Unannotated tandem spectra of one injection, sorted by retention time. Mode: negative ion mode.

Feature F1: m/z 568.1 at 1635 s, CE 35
mz <- c(207.1, 218.9, 304.1, 325.4, 326.9, 339.3, 340.1, 345.3, 346.3, 347.9, 348.8, 404.0, 416.2, 484.6, 498.6, 499.7, 500.9, 521.1, 522.1, 523.0, 551.1)
intensity <- c(14, 12, 16, 3, 3, 2, 6, 3, 3, 100, 3, 2, 2, 3, 3, 8, 4, 30, 8, 14, 3)

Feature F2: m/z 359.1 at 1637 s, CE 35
mz <- c(153.0, 197.0, 198.0)
intensity <- c(13, 100, 7)

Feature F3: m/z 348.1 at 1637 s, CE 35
mz <- c(207.0, 208.0, 278.9, 291.0, 304.0, 305.1)
intensity <- c(99, 4, 2, 26, 100, 5)

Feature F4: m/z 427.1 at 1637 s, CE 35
mz <- c(219.0, 220.1, 261.0, 262.0, 264.8, 358.9, 360.0, 380.7, 381.7)
intensity <- c(100, 7, 8, 2, 2, 12, 4, 20, 6)

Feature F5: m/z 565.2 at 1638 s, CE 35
mz <- c(206.9, 299.1, 320.9, 322.8, 327.2, 328.2, 339.2, 340.1, 342.6, 345.0, 356.9, 358.0, 367.6, 380.3, 402.9, 403.9, 428.9, 437.9, 444.0, 449.7, 457.7, 495.4, 496.6, 498.7, 504.9, 506.9, 518.1, 518.8, 519.6, 520.8, 521.4, 525.9, 539.8, 544.0, 547.2, 547.9)
intensity <- c(4, 3, 3, 3, 63, 7, 100, 18, 4, 14, 25, 4, 3, 3, 19, 5, 3, 2, 2, 2, 3, 3, 6, 3, 3, 3, 17, 17, 10, 7, 4, 2, 3, 4, 3, 7)

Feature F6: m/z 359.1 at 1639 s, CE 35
mz <- c(153.1, 197.0, 198.0)
intensity <- c(11, 100, 6)

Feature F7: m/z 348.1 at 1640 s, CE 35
mz <- c(207.0, 208.1, 278.9, 290.9, 304.1, 305.2)
intensity <- c(100, 4, 4, 26, 99, 6)

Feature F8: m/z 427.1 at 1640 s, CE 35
mz <- c(219.0, 220.0, 261.1, 291.0, 320.8, 359.0, 360.0, 380.6, 381.6)
intensity <- c(100, 9, 9, 3, 3, 11, 4, 24, 3)

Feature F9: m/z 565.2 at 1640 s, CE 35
mz <- c(178.9, 207.0, 320.8, 323.0, 327.1, 328.2, 339.1, 340.1, 344.0, 345.1, 354.9, 356.6, 376.8, 395.0, 403.1, 404.2, 412.9, 417.9, 471.6, 480.7, 497.4, 498.6, 504.9, 507.1, 517.3, 518.5, 519.4, 520.3, 521.3, 527.6, 545.1, 548.3, 549.4)
intensity <- c(5, 4, 2, 4, 53, 15, 100, 16, 2, 18, 3, 56, 2, 3, 27, 6, 3, 2, 2, 3, 5, 4, 8, 3, 4, 25, 10, 2, 15, 4, 2, 4, 3)

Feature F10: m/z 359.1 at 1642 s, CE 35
mz <- c(153.0, 197.0, 198.1, 290.9)
intensity <- c(12, 100, 7, 4)

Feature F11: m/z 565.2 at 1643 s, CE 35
mz <- c(322.6, 327.0, 328.1, 339.0, 340.2, 345.1, 355.6, 356.7, 357.7, 383.0, 403.1, 404.1, 404.8, 447.0, 475.0, 495.8, 496.8, 508.8, 510.0, 517.5, 518.5, 519.8, 521.7, 546.2)
intensity <- c(2, 53, 25, 100, 17, 6, 4, 43, 9, 4, 32, 4, 5, 4, 4, 8, 3, 5, 3, 11, 28, 8, 7, 2)

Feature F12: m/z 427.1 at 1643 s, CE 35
mz <- c(219.0, 220.0, 261.0, 289.9, 290.8, 321.0, 358.9, 360.1, 380.2, 380.8)
intensity <- c(100, 13, 10, 2, 2, 2, 18, 6, 7, 22)

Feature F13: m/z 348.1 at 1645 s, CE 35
mz <- c(207.0, 208.1, 278.9, 290.9, 304.0, 305.1)
intensity <- c(96, 2, 3, 26, 100, 5)

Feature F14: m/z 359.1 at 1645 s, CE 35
mz <- c(153.1, 196.9, 197.9, 289.9, 290.9)
intensity <- c(11, 100, 8, 4, 8)

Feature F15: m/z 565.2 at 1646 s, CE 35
mz <- c(207.0, 287.1, 323.0, 327.1, 328.0, 339.1, 340.0, 345.1, 356.2, 356.8, 360.8, 399.5, 403.1, 404.0, 424.5, 426.9, 428.0, 449.1, 469.5, 479.0, 496.7, 497.7, 505.2, 508.9, 517.1, 517.8, 518.6, 519.2, 520.7, 521.5, 528.0, 530.2, 534.0, 547.2, 556.4)
intensity <- c(5, 3, 8, 73, 17, 100, 24, 7, 7, 41, 2, 2, 16, 9, 4, 3, 3, 4, 2, 2, 6, 4, 4, 4, 2, 6, 10, 3, 4, 5, 3, 3, 3, 3, 2)

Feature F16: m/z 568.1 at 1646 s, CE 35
mz <- c(207.1, 304.1, 328.0, 339.2, 340.1, 341.2, 347.8, 357.4, 358.0, 403.8, 430.2, 482.8, 500.6, 508.8, 519.6, 521.0, 522.0, 523.1, 524.0, 549.3)
intensity <- c(16, 9, 6, 9, 10, 2, 100, 3, 3, 3, 3, 4, 6, 4, 2, 54, 20, 5, 4, 3)

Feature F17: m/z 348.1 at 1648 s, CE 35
mz <- c(207.0, 208.1, 279.0, 290.9, 304.0, 305.1)
intensity <- c(97, 3, 2, 27, 100, 5)

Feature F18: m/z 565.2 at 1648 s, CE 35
mz <- c(206.8, 277.2, 323.4, 327.1, 328.2, 339.1, 340.1, 344.9, 356.6, 357.8, 402.2, 403.1, 404.3, 449.4, 475.9, 478.0, 479.5, 495.8, 496.8, 498.0, 504.4, 505.1, 507.8, 517.6, 518.6, 519.4, 520.2, 521.3, 522.2, 532.8, 533.4, 534.2, 546.7, 548.5)
intensity <- c(4, 2, 2, 66, 7, 100, 19, 2, 50, 4, 2, 16, 6, 2, 3, 3, 2, 9, 3, 3, 4, 4, 2, 13, 24, 5, 12, 10, 3, 3, 2, 7, 12, 2)

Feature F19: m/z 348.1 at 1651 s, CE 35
mz <- c(207.0, 208.0, 278.9, 290.8, 304.1, 305.2)
intensity <- c(100, 4, 3, 27, 99, 4)

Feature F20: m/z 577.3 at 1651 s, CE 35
mz <- c(178.9, 221.0, 250.8, 281.0, 306.1, 322.9, 340.9, 341.7, 354.7, 440.6, 507.7, 508.7, 510.1, 530.6, 531.7, 568.5)
intensity <- c(16, 9, 2, 5, 5, 6, 100, 5, 5, 2, 2, 6, 4, 18, 8, 2)

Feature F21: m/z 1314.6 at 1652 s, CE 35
mz <- c(1268.3)
intensity <- c(100)

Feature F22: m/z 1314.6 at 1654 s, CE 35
mz <- c(1268.3)
intensity <- c(100)

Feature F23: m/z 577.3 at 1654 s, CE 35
mz <- c(178.9, 221.1, 251.1, 306.1, 310.9, 323.0, 340.8, 341.9, 354.5, 508.8, 530.8, 532.0)
intensity <- c(18, 6, 4, 3, 5, 7, 100, 7, 5, 5, 23, 5)

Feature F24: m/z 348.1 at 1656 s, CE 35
mz <- c(206.9, 208.0, 278.9, 290.8, 304.0, 305.1)
intensity <- c(98, 5, 3, 30, 100, 7)

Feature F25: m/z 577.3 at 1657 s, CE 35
mz <- c(178.9, 221.0, 250.7, 280.9, 310.8, 323.0, 340.8, 341.7, 509.8, 529.9, 531.0, 532.0)
intensity <- c(21, 4, 6, 3, 3, 6, 100, 6, 2, 3, 18, 5)

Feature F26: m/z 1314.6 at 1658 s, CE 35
mz <- c(1268.3)
intensity <- c(100)

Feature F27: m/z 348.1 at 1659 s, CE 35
mz <- c(207.0, 208.1, 290.8, 304.0, 305.2)
intensity <- c(96, 3, 26, 100, 4)

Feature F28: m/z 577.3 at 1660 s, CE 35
mz <- c(179.0, 221.1, 250.8, 306.0, 310.8, 323.1, 340.8, 342.0, 354.8, 508.0, 508.8, 530.2, 530.9, 531.8)
intensity <- c(17, 5, 2, 3, 4, 6, 100, 5, 3, 3, 3, 3, 13, 4)

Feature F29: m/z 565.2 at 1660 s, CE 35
mz <- c(206.8, 272.1, 327.1, 328.2, 339.1, 340.1, 356.2, 356.9, 357.7, 403.2, 411.3, 429.1, 462.1, 471.4, 476.2, 477.2, 495.8, 496.8, 505.0, 517.9, 518.6, 519.7, 520.4, 521.0, 542.3)
intensity <- c(3, 2, 83, 7, 100, 16, 8, 27, 3, 4, 3, 5, 3, 2, 2, 3, 3, 5, 5, 7, 18, 12, 3, 2, 2)

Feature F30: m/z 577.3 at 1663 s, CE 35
mz <- c(179.0, 221.0, 250.5, 306.0, 310.9, 323.0, 340.8, 341.9, 354.7, 355.8, 508.9, 510.0, 529.8, 530.9, 531.9, 533.1)
intensity <- c(23, 3, 4, 4, 4, 6, 100, 11, 5, 7, 3, 3, 3, 21, 7, 6)

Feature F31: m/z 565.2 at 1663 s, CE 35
mz <- c(207.0, 313.2, 322.9, 327.0, 328.0, 339.1, 340.2, 356.7, 357.8, 359.1, 385.0, 403.3, 441.9, 480.9, 485.2, 496.6, 501.3, 506.7, 508.7, 517.9, 518.8, 520.5, 521.5, 544.8, 546.8, 548.0, 555.2)
intensity <- c(4, 3, 3, 72, 13, 100, 34, 61, 15, 3, 4, 8, 2, 5, 4, 7, 2, 3, 4, 13, 18, 5, 4, 2, 4, 5, 3)

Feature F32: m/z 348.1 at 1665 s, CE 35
mz <- c(207.0, 208.1, 278.8, 290.8, 304.0, 305.1)
intensity <- c(99, 3, 3, 26, 100, 5)

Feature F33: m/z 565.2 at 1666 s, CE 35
mz <- c(206.9, 322.8, 327.1, 328.1, 339.1, 340.0, 345.2, 356.7, 392.9, 403.0, 428.6, 470.9, 471.7, 474.8, 475.5, 490.4, 495.6, 496.5, 497.4, 504.2, 505.1, 507.8, 509.0, 517.2, 518.6, 519.8, 521.1, 528.1, 541.8, 545.9, 546.6, 547.7)
intensity <- c(2, 6, 87, 12, 100, 10, 3, 55, 2, 6, 3, 5, 3, 5, 2, 2, 2, 7, 2, 4, 10, 3, 3, 4, 20, 10, 6, 3, 4, 5, 4, 3)

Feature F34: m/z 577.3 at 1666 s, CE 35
mz <- c(178.8, 199.1, 218.8, 221.0, 250.9, 255.5, 310.8, 311.8, 322.8, 331.3, 337.0, 340.4, 341.0, 342.1, 354.6, 432.9, 438.1, 461.1, 463.2, 464.3, 492.0, 495.0, 499.9, 508.4, 509.2, 510.0, 511.0, 518.7, 530.5, 531.8, 532.7, 533.7, 543.1, 544.2, 555.6, 559.8)
intensity <- c(23, 5, 5, 4, 11, 5, 10, 8, 4, 3, 4, 51, 100, 5, 18, 10, 5, 8, 4, 6, 6, 3, 6, 23, 7, 12, 5, 6, 48, 19, 6, 5, 3, 5, 4, 4)

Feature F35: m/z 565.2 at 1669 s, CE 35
mz <- c(326.5, 327.1, 328.2, 339.1, 340.2, 355.8, 356.7, 357.7, 385.1, 404.9, 473.1, 474.4, 495.8, 496.6, 498.0, 504.8, 508.6, 517.2, 518.5, 519.6, 520.2, 521.2, 534.9, 545.4, 546.8, 554.4)
intensity <- c(4, 45, 7, 100, 16, 4, 37, 7, 2, 2, 2, 5, 7, 6, 2, 4, 4, 5, 22, 2, 4, 2, 2, 5, 4, 2)

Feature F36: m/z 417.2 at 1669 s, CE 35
mz <- c(207.0, 208.0, 209.1, 274.9, 304.0, 305.1, 306.1, 347.8, 348.9, 349.9, 369.8, 371.0, 372.1, 380.0)
intensity <- c(73, 14, 3, 12, 69, 11, 4, 51, 55, 13, 4, 100, 23, 2)

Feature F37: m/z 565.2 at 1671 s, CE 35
mz <- c(320.9, 322.1, 323.1, 327.2, 328.2, 339.1, 340.2, 356.7, 403.1, 412.8, 428.8, 429.8, 473.4, 495.6, 496.8, 499.8, 500.6, 505.2, 506.0, 506.8, 508.8, 517.8, 518.4, 519.4, 520.1, 521.1, 521.8, 527.0, 532.8, 538.2, 546.3, 547.1)
intensity <- c(2, 2, 3, 57, 12, 100, 29, 40, 5, 3, 2, 2, 4, 3, 9, 2, 4, 9, 4, 4, 3, 10, 15, 4, 4, 8, 3, 4, 3, 3, 2, 3)

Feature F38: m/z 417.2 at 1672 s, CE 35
mz <- c(207.1, 208.0, 209.1, 274.8, 304.0, 305.1, 306.2, 347.8, 348.9, 349.9, 371.1, 372.2, 379.9)
intensity <- c(60, 6, 3, 10, 57, 10, 2, 34, 51, 5, 100, 18, 3)

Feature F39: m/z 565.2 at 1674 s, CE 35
mz <- c(207.2, 281.0, 323.4, 327.0, 328.0, 339.1, 340.1, 356.7, 357.6, 403.1, 482.0, 495.9, 496.9, 497.8, 502.1, 502.9, 504.8, 506.2, 517.2, 517.9, 518.9, 522.4, 533.1, 546.7, 548.8)
intensity <- c(2, 3, 3, 42, 13, 100, 16, 39, 5, 3, 3, 4, 5, 4, 3, 3, 9, 4, 4, 10, 20, 4, 5, 8, 3)

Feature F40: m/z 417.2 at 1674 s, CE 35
mz <- c(207.1, 208.1, 209.1, 274.8, 276.0, 304.0, 305.1, 306.1, 347.8, 349.0, 349.9, 371.1, 372.1, 380.0)
intensity <- c(74, 10, 3, 11, 3, 71, 14, 5, 52, 53, 9, 100, 16, 3)

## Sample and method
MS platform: Thermo Scientific LTQ FT
